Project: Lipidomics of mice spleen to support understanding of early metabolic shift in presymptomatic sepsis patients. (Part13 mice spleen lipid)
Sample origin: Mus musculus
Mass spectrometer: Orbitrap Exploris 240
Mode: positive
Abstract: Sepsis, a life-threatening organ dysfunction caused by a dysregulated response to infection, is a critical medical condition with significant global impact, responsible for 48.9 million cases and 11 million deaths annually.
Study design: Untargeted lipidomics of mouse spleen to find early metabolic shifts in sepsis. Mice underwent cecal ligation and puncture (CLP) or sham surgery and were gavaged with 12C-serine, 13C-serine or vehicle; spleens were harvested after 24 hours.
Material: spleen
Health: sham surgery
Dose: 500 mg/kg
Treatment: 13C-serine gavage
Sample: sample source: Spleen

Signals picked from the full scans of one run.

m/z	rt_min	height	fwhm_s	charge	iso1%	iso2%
1215.746	9.35	8.2e5	8	-	-	-
820.204	9.35	4.0e5	9	-	-	-
1200.775	9.36	2.9e5	8	-	-	-
862.634	9.37	8.7e5	11	1	45	-
919.558	9.37	4.5e5	14	1	67	-
760.238	9.38	1.6e6	12	1	77	59
945.544	9.40	2.8e5	9	-	-	-
890.280	9.40	2.8e5	8	1	74	-
702.534	9.41	3.4e5	12	-	-	-
798.541	9.43	2.9e6	10	-	-	-
700.528	9.43	2.3e6	10	-	-	-
761.661	9.43	6.9e5	11	-	-	-
987.547	9.43	2.4e5	10	1	68	-
834.220	9.44	2.1e6	9	1	75	68
760.676	9.44	1.9e6	13	1	44	-
784.574	9.44	1.7e6	11	-	-	-
706.574	9.44	1.2e6	11	1	50	-
760.702	9.44	6.9e5	12	-	-	-
1185.858	9.44	3.0e5	6	-	-	-
765.599	9.44	2.5e5	9	-	-	-
726.543	9.45	1.6e6	12	1	52	14
701.531	9.46	1.0e6	10	-	-	-
845.540	9.46	5.4e5	13	1	46	43
799.545	9.47	1.5e6	9	1	37	-
783.066	9.47	8.0e5	7	-	-	-
833.673	9.47	5.3e5	10	1	62	-
916.549	9.47	5.2e5	9	-	-	-
818.640	9.47	4.7e5	12	-	-	-
867.542	9.47	3.2e5	12	1	71	-
893.289	9.47	2.6e5	8	-	-	-
1105.171	9.48	2.7e6	10	1	90	63
1104.171	9.48	2.4e6	9	-	-	-
850.556	9.48	7.0e5	10	1	53	-
818.199	9.48	6.7e5	10	-	-	-
779.560	9.48	5.7e5	11	2	85	-
757.621	9.48	5.1e5	10	1	69	-
819.635	9.48	4.4e5	9	-	-	-
1163.233	9.48	4.3e5	12	-	-	-
1132.201	9.48	4.2e5	12	-	-	-
984.239	9.48	4.1e5	18	-	-	-
814.053	9.48	3.2e5	10	2	73	-
400.272	9.48	3.2e5	13	-	-	-
761.705	9.48	3.2e5	8	-	-	-
1186.354	9.48	3.1e5	7	-	-	-
1076.286	9.48	3.0e5	10	-	-	-
839.211	9.49	6.2e5	10	1	81	-
771.573	9.49	4.3e5	6	2	100	-
944.540	9.49	4.1e5	12	-	-	-
974.497	9.49	3.0e5	7	-	-	-
844.537	9.50	1.1e6	12	-	-	-
912.528	9.50	5.0e5	10	1	63	-
730.539	9.50	3.5e5	9	-	-	-
986.235	9.50	3.4e5	14	1	80	-
760.657	9.51	1.7e6	12	-	-	-
893.212	9.51	1.2e6	12	-	-	-
818.380	9.51	1.1e6	9	-	-	-
818.359	9.51	1.0e6	9	-	-	-
203.086	9.51	8.7e5	10	-	-	-
299.062	9.51	7.9e5	8	1	22	-
359.029	9.51	5.4e5	11	-	-	-
798.599	9.51	4.5e5	10	1	45	-
832.294	9.51	4.0e5	7	1	76	60
908.241	9.51	3.9e5	10	-	-	-
268.979	9.51	2.4e5	9	-	-	-
741.195	9.52	1.4e6	10	1	70	56
957.280	9.52	1.1e6	9	-	-	-
865.267	9.52	1.1e6	7	1	82	39
948.178	9.52	5.2e5	10	-	-	-
845.292	9.52	5.1e5	9	-	-	-
445.120	9.52	3.9e5	12	1	47	-
1074.287	9.52	3.0e5	10	1	96	-
840.528	9.52	2.9e5	14	-	-	-
864.318	9.52	2.6e5	7	-	-	-
429.089	9.52	2.5e5	8	-	-	-
204.573	9.52	2.4e5	9	-	-	-
954.282	9.53	2.9e6	10	1	78	-
864.265	9.53	1.1e6	8	-	-	-
819.177	9.53	9.4e5	10	-	-	-
968.295	9.53	9.1e5	12	-	-	-
820.176	9.53	8.1e5	9	-	-	-
355.070	9.53	6.8e5	8	-	-	-
399.770	9.53	5.0e5	15	-	-	-
1133.203	9.53	3.8e5	12	-	-	-
1164.231	9.53	3.0e5	10	-	-	-
891.212	9.55	1.9e6	10	1	81	-
969.299	9.55	1.1e6	10	1	77	46
819.382	9.55	7.6e5	7	1	84	-
859.306	9.55	6.2e5	11	-	-	-
932.202	9.55	6.0e5	10	-	-	-
820.198	9.55	4.7e5	8	-	-	-
985.237	9.55	4.1e5	16	-	-	-
910.226	9.55	3.9e5	14	-	-	-
909.231	9.55	3.4e5	14	-	-	-
950.178	9.55	3.4e5	10	1	53	-
274.274	9.55	3.2e5	62	-	-	-
880.533	9.55	2.9e5	12	-	-	-
690.264	9.55	2.7e5	10	-	-	-
982.312	9.56	2.7e6	9	1	87	75
874.343	9.56	2.0e6	10	1	78	74
860.329	9.56	1.6e6	9	1	73	62
